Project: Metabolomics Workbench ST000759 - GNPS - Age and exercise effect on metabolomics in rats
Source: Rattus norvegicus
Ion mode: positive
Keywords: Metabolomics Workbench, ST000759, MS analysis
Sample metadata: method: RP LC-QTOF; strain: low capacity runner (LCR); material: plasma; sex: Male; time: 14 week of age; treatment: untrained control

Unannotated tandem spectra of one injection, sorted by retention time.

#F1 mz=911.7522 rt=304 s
**TRACE, below 4%** 349.257
**MINOR, 4-15%** 175.133 233.175 291.217
**MAJOR, 15-50%** 894.722
**DOMINANT, above 50% of base peak** 599.437 911.748

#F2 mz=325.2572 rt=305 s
**TRACE, below 4%** 171.151 224.092
**MINOR, 4-15%** 84.080 163.156 180.175 196.143 208.168 223.097 238.148 238.168 242.186 308.262 325.256
**DOMINANT, above 50% of base peak** 88.113

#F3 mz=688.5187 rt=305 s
**TRACE, below 4%** 133.086 163.110 184.069 483.379 571.358 571.374 628.324 630.423 671.398 671.449 671.521
**MINOR, 4-15%** 503.306 671.492
**DOMINANT, above 50% of base peak** 688.519

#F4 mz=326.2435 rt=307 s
**TRACE, below 4%** 107.969
**MINOR, 4-15%** 59.066 89.114 183.084 208.171 209.178 265.962 291.156
**MAJOR, 15-50%** 308.201 309.233
**DOMINANT, above 50% of base peak** 88.115

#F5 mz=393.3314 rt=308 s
**TRACE, below 4%** 57.075 113.131
**MINOR, 4-15%** 71.087 167.033 168.036 169.036 280.163 281.161
**MAJOR, 15-50%** 151.027
**DOMINANT, above 50% of base peak** 149.021 150.025 393.333

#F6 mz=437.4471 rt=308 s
**MINOR, 4-15%** 256.963 279.160 280.159 338.335 350.344 377.351 391.287 420.322
**MAJOR, 15-50%** 88.112 150.026 167.033 437.441
**DOMINANT, above 50% of base peak** 149.023 392.287

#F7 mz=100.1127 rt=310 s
**MINOR, 4-15%** 53.042
**DOMINANT, above 50% of base peak** 55.057 83.087 100.115

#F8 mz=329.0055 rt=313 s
**TRACE, below 4%** 183.062 183.082 242.144 255.121
**MINOR, 4-15%** 157.095
**MAJOR, 15-50%** 174.992 176.989 250.998 252.998
**DOMINANT, above 50% of base peak** 98.985 329.006

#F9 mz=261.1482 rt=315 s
**MINOR, 4-15%** 159.033 177.073 201.020
**MAJOR, 15-50%** 118.084 140.005 141.038 149.023 160.037 177.065 191.083 201.062 219.081
**DOMINANT, above 50% of base peak** 98.976 201.095

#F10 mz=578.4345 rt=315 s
**MINOR, 4-15%** 59.073 88.115 150.026 561.506
**MAJOR, 15-50%** 59.065 150.113 414.271 511.207 543.252 543.277 560.480 561.480
**DOMINANT, above 50% of base peak** 525.470 543.477

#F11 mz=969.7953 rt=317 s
**TRACE, below 4%** 291.215 349.257
**MINOR, 4-15%** 175.131 233.174
**MAJOR, 15-50%** 952.762
**DOMINANT, above 50% of base peak** 657.475 969.787

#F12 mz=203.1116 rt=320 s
**MINOR, 4-15%** 102.089 102.129 117.071
**MAJOR, 15-50%** 83.006 119.045 143.023 143.041
**DOMINANT, above 50% of base peak** 82.999 101.009 143.056 203.109

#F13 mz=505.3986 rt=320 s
**TRACE, below 4%** 114.092 115.083 220.902 488.334
**MINOR, 4-15%** 149.026
**MAJOR, 15-50%** 59.063
**DOMINANT, above 50% of base peak** 505.397

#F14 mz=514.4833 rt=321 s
**TRACE, below 4%** 328.208
**MINOR, 4-15%** 100.111 133.084 329.198 358.259 366.778 391.295 497.397
**MAJOR, 15-50%** 413.265
**DOMINANT, above 50% of base peak** 88.113 514.483

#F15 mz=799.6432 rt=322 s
**MINOR, 4-15%** 150.026 167.034 217.158 262.151 279.159 782.539
**MAJOR, 15-50%** 149.024 184.073 219.173 515.359 782.615 799.650
**DOMINANT, above 50% of base peak** 391.285 392.288

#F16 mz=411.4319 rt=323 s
**TRACE, below 4%** 151.028 264.147 285.139 394.284 394.305
**MINOR, 4-15%** 59.062 88.115 102.132 310.168 324.339 327.286 366.384
**MAJOR, 15-50%** 352.359
**DOMINANT, above 50% of base peak** 411.430

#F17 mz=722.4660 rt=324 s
**TRACE, below 4%** 185.086
**MINOR, 4-15%** 101.109 185.075 622.340 720.161
**MAJOR, 15-50%** 621.330 623.338
**DOMINANT, above 50% of base peak** 102.128 184.074

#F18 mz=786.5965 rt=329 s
**TRACE, below 4%** 124.998 220.179 310.312 311.314 502.318 597.477 603.513 727.448 727.479 769.539 769.565
**MINOR, 4-15%** 184.073 645.482
**DOMINANT, above 50% of base peak** 786.596

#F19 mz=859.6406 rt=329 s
**MINOR, 4-15%** 469.368
**MAJOR, 15-50%** 469.330
**DOMINANT, above 50% of base peak** 413.267

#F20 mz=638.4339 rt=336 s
**TRACE, below 4%** 279.115 335.176
**MINOR, 4-15%** 453.120 509.187 565.242
**MAJOR, 15-50%** 88.113
**DOMINANT, above 50% of base peak** 621.307 638.432

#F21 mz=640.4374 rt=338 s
**TRACE, below 4%** 89.117 223.057 567.255 567.270 623.353
**MINOR, 4-15%** 511.189
**MAJOR, 15-50%** 88.113 623.304
**DOMINANT, above 50% of base peak** 640.440

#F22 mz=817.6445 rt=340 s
**MINOR, 4-15%** 184.073 817.642
**DOMINANT, above 50% of base peak** 730.538

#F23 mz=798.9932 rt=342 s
**MINOR, 4-15%** 149.025 279.164 502.316
**DOMINANT, above 50% of base peak** 391.287

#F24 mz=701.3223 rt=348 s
**TRACE, below 4%** 683.561 701.325
**MINOR, 4-15%** 532.398 549.414 684.465
**MAJOR, 15-50%** 684.484
**DOMINANT, above 50% of base peak** 184.074

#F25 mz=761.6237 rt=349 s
**MAJOR, 15-50%** 184.073
**DOMINANT, above 50% of base peak** 703.575

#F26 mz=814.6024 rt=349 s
**MINOR, 4-15%** 184.073 631.467 755.464
**DOMINANT, above 50% of base peak** 756.552

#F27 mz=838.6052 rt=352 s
**MINOR, 4-15%** 184.074
**MAJOR, 15-50%** 838.604
**DOMINANT, above 50% of base peak** 780.553

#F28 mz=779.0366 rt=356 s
**MAJOR, 15-50%** 184.073 568.511 573.480 595.447 729.588 731.443 744.550 756.550 757.546 758.548 766.546 767.547
**DOMINANT, above 50% of base peak** 595.477 719.467

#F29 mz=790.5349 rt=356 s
**TRACE, below 4%** 369.352 404.389 585.490 732.555 782.563
**MINOR, 4-15%** 184.073 607.469 731.461
**DOMINANT, above 50% of base peak** 790.546

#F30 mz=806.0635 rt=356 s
**TRACE, below 4%** 502.324 623.494 769.472
**MINOR, 4-15%** 146.982 600.511 621.483 745.478 747.482 783.569
**MAJOR, 15-50%** 622.490 746.483 782.570 804.549
**DOMINANT, above 50% of base peak** 184.073

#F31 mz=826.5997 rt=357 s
**TRACE, below 4%** 766.540 767.457 804.566 808.596
**MAJOR, 15-50%** 184.073
**DOMINANT, above 50% of base peak** 768.552 826.591

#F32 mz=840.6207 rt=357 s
**MAJOR, 15-50%** 184.073
**DOMINANT, above 50% of base peak** 782.569

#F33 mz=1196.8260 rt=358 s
**TRACE, below 4%** 621.488 745.472 746.475 766.539 782.566 783.567 802.527 807.567 828.546 829.558
**MINOR, 4-15%** 806.556
**MAJOR, 15-50%** 804.550 805.557
**DOMINANT, above 50% of base peak** 1196.825

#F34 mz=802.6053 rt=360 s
**TRACE, below 4%** 502.329
**MINOR, 4-15%** 220.177 597.485 785.528
**MAJOR, 15-50%** 184.073 219.174
**DOMINANT, above 50% of base peak** 619.469 743.460 744.552

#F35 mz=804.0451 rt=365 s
**MINOR, 4-15%** 185.074 413.269 621.480 621.497 745.482 745.546 779.534 804.042
**DOMINANT, above 50% of base peak** 184.075 782.568 783.573 784.572

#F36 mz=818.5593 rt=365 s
**TRACE, below 4%** 550.330 645.499 646.486 717.596 771.476
**MINOR, 4-15%** 760.578 769.478 770.479 808.568 808.592
**MAJOR, 15-50%** 184.074 806.568 807.568
**DOMINANT, above 50% of base peak** 818.571

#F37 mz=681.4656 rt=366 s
**TRACE, below 4%** 117.071 327.199 547.408 561.372 621.307 621.324 663.448
**MAJOR, 15-50%** 119.086
**DOMINANT, above 50% of base peak** 681.472

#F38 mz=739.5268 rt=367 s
**DOMINANT, above 50% of base peak** 556.506 680.498

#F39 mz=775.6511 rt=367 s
**MAJOR, 15-50%** 184.073 775.640
**DOMINANT, above 50% of base peak** 717.589

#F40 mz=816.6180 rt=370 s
**MINOR, 4-15%** 782.564 783.569
**MAJOR, 15-50%** 184.073
**DOMINANT, above 50% of base peak** 758.568

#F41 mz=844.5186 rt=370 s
**TRACE, below 4%** 185.078 661.467 661.504 761.574 773.611 782.556 785.408 785.560 785.595
**MINOR, 4-15%** 184.073 785.453 786.579
**DOMINANT, above 50% of base peak** 844.531

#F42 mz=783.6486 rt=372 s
**TRACE, below 4%** 496.339 497.343
**MINOR, 4-15%** 86.098 125.000 184.962
**MAJOR, 15-50%** 185.075 781.074
**DOMINANT, above 50% of base peak** 184.073

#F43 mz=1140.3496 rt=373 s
**MINOR, 4-15%** 184.070 759.584 760.580 761.595 780.539 782.576 804.552
**MAJOR, 15-50%** 717.594 718.589 739.573 740.575 805.562
**DOMINANT, above 50% of base peak** 758.572 1140.347

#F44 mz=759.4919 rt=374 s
**TRACE, below 4%** 496.338
**MINOR, 4-15%** 86.098 125.000 184.962 497.343
**MAJOR, 15-50%** 185.075 757.151
**DOMINANT, above 50% of base peak** 184.073

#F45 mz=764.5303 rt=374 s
**DOMINANT, above 50% of base peak** 579.533 623.502 764.534

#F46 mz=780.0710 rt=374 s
**MINOR, 4-15%** 185.077 597.480 721.477
**DOMINANT, above 50% of base peak** 184.073 758.566 759.569 760.567

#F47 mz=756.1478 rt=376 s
**MINOR, 4-15%** 125.004 185.069
**DOMINANT, above 50% of base peak** 184.072

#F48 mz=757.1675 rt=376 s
**TRACE, below 4%** 502.333
**MINOR, 4-15%** 125.000 185.070 185.078 575.508 628.936 732.565 755.525
**DOMINANT, above 50% of base peak** 184.074

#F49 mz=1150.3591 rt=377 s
**MINOR, 4-15%** 184.074 780.547 781.552
**MAJOR, 15-50%** 760.578 782.568 783.572 784.579
**DOMINANT, above 50% of base peak** 758.568 759.570

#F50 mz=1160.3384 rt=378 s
**TRACE, below 4%** 720.558 808.588
**MINOR, 4-15%** 184.073 721.479 745.478 759.567
**MAJOR, 15-50%** 758.566 781.558 782.567 804.551
**DOMINANT, above 50% of base peak** 780.548 1160.335

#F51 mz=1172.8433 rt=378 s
**MINOR, 4-15%** 184.071 759.569 784.577 805.564 806.540 806.568 808.583 830.574
**MAJOR, 15-50%** 758.573 781.551 782.565 804.544
**DOMINANT, above 50% of base peak** 780.548 1172.837

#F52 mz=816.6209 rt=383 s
**MINOR, 4-15%** 184.073
**MAJOR, 15-50%** 816.613
**DOMINANT, above 50% of base peak** 758.570

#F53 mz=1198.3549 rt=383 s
**TRACE, below 4%** 831.576
**MINOR, 4-15%** 747.490 758.570 780.548 781.561 782.573 784.587 804.552 805.561 807.570 808.580 830.566
**DOMINANT, above 50% of base peak** 806.568 1198.352

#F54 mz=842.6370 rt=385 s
**TRACE, below 4%** 783.491
**MINOR, 4-15%** 184.073
**MAJOR, 15-50%** 842.630
**DOMINANT, above 50% of base peak** 784.583

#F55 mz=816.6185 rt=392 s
**MAJOR, 15-50%** 184.073
**DOMINANT, above 50% of base peak** 758.567

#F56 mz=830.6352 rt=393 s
**MINOR, 4-15%** 625.522
**MAJOR, 15-50%** 184.073 647.499
**DOMINANT, above 50% of base peak** 771.491 772.583

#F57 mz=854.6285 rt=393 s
**TRACE, below 4%** 767.574
**MINOR, 4-15%** 184.073
**MAJOR, 15-50%** 854.634
**DOMINANT, above 50% of base peak** 796.584

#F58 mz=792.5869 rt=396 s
**TRACE, below 4%** 651.536
**MAJOR, 15-50%** 184.073 734.569
**DOMINANT, above 50% of base peak** 792.589

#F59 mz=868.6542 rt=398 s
**MINOR, 4-15%** 184.073
**MAJOR, 15-50%** 868.654
**DOMINANT, above 50% of base peak** 810.599

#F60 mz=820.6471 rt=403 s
**TRACE, below 4%** 637.514 761.505 784.574
**MINOR, 4-15%** 185.077 761.589 782.567 783.572
**DOMINANT, above 50% of base peak** 184.074 762.592

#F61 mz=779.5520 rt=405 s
**TRACE, below 4%** 184.070 577.511 638.423 638.548 651.431 726.590 739.450 739.483 744.619
**MINOR, 4-15%** 478.326 504.345 760.585
**MAJOR, 15-50%** 607.563
**DOMINANT, above 50% of base peak** 779.557

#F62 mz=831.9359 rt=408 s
**TRACE, below 4%** 185.077
**MINOR, 4-15%** 786.597
**MAJOR, 15-50%** 184.074 812.610
**DOMINANT, above 50% of base peak** 810.601 811.602

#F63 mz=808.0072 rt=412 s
**TRACE, below 4%** 185.078
**MAJOR, 15-50%** 184.073
**DOMINANT, above 50% of base peak** 786.600 787.603 788.604

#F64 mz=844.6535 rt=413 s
**MINOR, 4-15%** 184.073
**MAJOR, 15-50%** 844.650
**DOMINANT, above 50% of base peak** 786.600

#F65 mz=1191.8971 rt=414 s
**MINOR, 4-15%** 184.074 788.608 808.584
**MAJOR, 15-50%** 809.585 811.601 1191.887
**DOMINANT, above 50% of base peak** 786.600 787.603 810.599

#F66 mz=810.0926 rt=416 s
**TRACE, below 4%** 808.009
**MINOR, 4-15%** 626.518 750.512 786.600 787.604 810.090
**MAJOR, 15-50%** 808.582
**DOMINANT, above 50% of base peak** 184.073

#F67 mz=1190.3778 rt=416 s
**MINOR, 4-15%** 184.072 749.508 787.600 809.576
**DOMINANT, above 50% of base peak** 786.600 808.580 1190.381

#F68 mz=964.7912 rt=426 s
**MAJOR, 15-50%** 413.265
**DOMINANT, above 50% of base peak** 574.516 964.795

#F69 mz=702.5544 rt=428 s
**TRACE, below 4%** 279.270 311.257 392.294 436.278 462.299 506.368 684.531 700.317
**MINOR, 4-15%** 313.275 390.279 561.525
**MAJOR, 15-50%** 339.289 364.260
**DOMINANT, above 50% of base peak** 702.545

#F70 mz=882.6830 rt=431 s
**MINOR, 4-15%** 184.075 795.612
**MAJOR, 15-50%** 882.672
**DOMINANT, above 50% of base peak** 824.617

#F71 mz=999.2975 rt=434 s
**TRACE, below 4%** 282.048 341.015
**MINOR, 4-15%** 355.070 356.071 371.102 372.103 429.091 430.089 445.121 446.115 503.110 964.235 964.265
**DOMINANT, above 50% of base peak** 999.283

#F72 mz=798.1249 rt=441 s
**MINOR, 4-15%** 185.078 627.527 656.566 725.510 726.512 751.533 752.530 790.628
**MAJOR, 15-50%** 762.599 788.616 789.623
**DOMINANT, above 50% of base peak** 184.073 784.582 785.586

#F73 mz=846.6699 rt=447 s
**MINOR, 4-15%** 184.073
**MAJOR, 15-50%** 846.665
**DOMINANT, above 50% of base peak** 788.616

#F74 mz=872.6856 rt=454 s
**MINOR, 4-15%** 184.073
**MAJOR, 15-50%** 872.683
**DOMINANT, above 50% of base peak** 814.634

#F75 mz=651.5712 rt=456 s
**TRACE, below 4%** 89.116 177.063 235.055 261.110 264.265 538.414 552.524 564.418 633.593 634.646
**MINOR, 4-15%** 59.063 88.114 534.532
**DOMINANT, above 50% of base peak** 651.566

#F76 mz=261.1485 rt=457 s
**MINOR, 4-15%** 54.989 88.117 141.038 160.034 200.980
**MAJOR, 15-50%** 99.975 101.010 159.030 159.991 178.062
**DOMINANT, above 50% of base peak** 98.977 140.004 141.007 244.113

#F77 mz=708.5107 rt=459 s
**TRACE, below 4%** 439.205 667.232
**MINOR, 4-15%** 495.265
**MAJOR, 15-50%** 551.328 607.391
**DOMINANT, above 50% of base peak** 663.455 708.513

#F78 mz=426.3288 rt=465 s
**MINOR, 4-15%** 86.098 88.117 222.009 222.026 230.244 240.035 241.147 285.685 404.332
**MAJOR, 15-50%** 100.116 184.070
**DOMINANT, above 50% of base peak** 162.945 264.266 417.315

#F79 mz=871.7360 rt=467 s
**MAJOR, 15-50%** 184.074 871.735
**DOMINANT, above 50% of base peak** 813.685

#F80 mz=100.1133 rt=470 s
**TRACE, below 4%** 53.042 58.070
**DOMINANT, above 50% of base peak** 55.057 83.087 100.114

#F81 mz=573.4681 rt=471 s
**TRACE, below 4%** 183.073 253.992 356.280 412.353 413.267 556.431
**MAJOR, 15-50%** 59.063
**DOMINANT, above 50% of base peak** 573.466

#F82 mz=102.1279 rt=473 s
**TRACE, below 4%** 74.098
**MINOR, 4-15%** 58.068
**MAJOR, 15-50%** 60.084
**DOMINANT, above 50% of base peak** 60.048 102.130

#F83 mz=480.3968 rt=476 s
**TRACE, below 4%** 393.213
**MINOR, 4-15%** 90.120 411.311
**MAJOR, 15-50%** 89.116 420.321
**DOMINANT, above 50% of base peak** 88.113 480.393

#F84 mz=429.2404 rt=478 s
**TRACE, below 4%** 59.062 137.096 165.102 177.087 205.125 261.182 341.020 412.222
**MINOR, 4-15%** 88.114 163.112 165.089
**DOMINANT, above 50% of base peak** 429.237

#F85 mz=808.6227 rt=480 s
**TRACE, below 4%** 146.983 417.338
**MINOR, 4-15%** 420.317 603.535 625.634
**MAJOR, 15-50%** 184.073 625.517 749.506 749.620
**DOMINANT, above 50% of base peak** 667.603

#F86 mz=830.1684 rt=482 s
**MINOR, 4-15%** 185.078 640.591 641.601 652.602 652.621 668.661 765.596 777.591
**MAJOR, 15-50%** 184.073 764.592 776.594
**DOMINANT, above 50% of base peak** 823.667 824.672 830.156

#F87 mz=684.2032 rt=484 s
**TRACE, below 4%** 147.065 207.032 266.999 281.051 295.103 400.985 489.054
**MINOR, 4-15%** 221.084 355.070
**MAJOR, 15-50%** 341.019 429.090
**DOMINANT, above 50% of base peak** 684.203

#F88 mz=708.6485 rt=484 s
**TRACE, below 4%** 691.649 706.344
**MINOR, 4-15%** 495.272 551.330 603.580 607.392 663.500 667.249 691.459 691.492 691.517
**MAJOR, 15-50%** 663.451
**DOMINANT, above 50% of base peak** 88.113 708.654

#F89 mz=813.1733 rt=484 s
**TRACE, below 4%** 629.541
**MINOR, 4-15%** 618.619 640.599 641.609 765.605 783.650
**MAJOR, 15-50%** 764.598 765.591
**DOMINANT, above 50% of base peak** 184.072 801.688 802.688 813.164

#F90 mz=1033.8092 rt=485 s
**MINOR, 4-15%** 642.584
**MAJOR, 15-50%** 413.267 1033.802
**DOMINANT, above 50% of base peak** 643.526

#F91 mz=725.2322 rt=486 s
**TRACE, below 4%** 335.245 609.401 664.460 665.528 666.451
**MINOR, 4-15%** 59.063 542.468 542.494 665.472 708.515
**MAJOR, 15-50%** 335.122 413.265 643.527
**DOMINANT, above 50% of base peak** 725.229
